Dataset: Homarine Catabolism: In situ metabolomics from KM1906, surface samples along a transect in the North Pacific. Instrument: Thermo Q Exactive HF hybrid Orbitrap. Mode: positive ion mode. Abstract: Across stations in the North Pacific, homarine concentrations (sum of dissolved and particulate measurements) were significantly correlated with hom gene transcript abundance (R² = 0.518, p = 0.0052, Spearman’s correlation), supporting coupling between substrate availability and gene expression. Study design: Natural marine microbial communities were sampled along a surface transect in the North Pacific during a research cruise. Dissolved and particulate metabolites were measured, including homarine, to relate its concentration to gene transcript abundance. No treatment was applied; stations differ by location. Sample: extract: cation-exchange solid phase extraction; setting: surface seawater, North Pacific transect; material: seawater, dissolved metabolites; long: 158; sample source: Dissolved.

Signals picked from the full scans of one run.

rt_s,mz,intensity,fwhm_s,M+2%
1314,246.923,2.1e4,6,-
1314,242.914,2.0e4,57,-
1314,143.154,1.9e4,25,-
1314,284.197,1.9e4,49,-
1315,136.950,8.1e4,47,-
1315,186.912,4.5e4,38,-
1315,202.933,3.8e4,50,-
1315,526.884,2.5e4,27,-
1315,146.926,1.8e4,42,-
1315,381.881,1.7e4,20,-
1315,186.944,8.0e4,109,-
1315,308.886,4.7e4,29,-
1315,457.880,1.8e4,6,-
1315,188.942,1.8e4,48,-
1316,240.919,7.5e4,173,-
1316,252.046,4.1e4,13,-
1316,242.907,3.8e4,80,-
1316,195.088,1.7e4,10,-
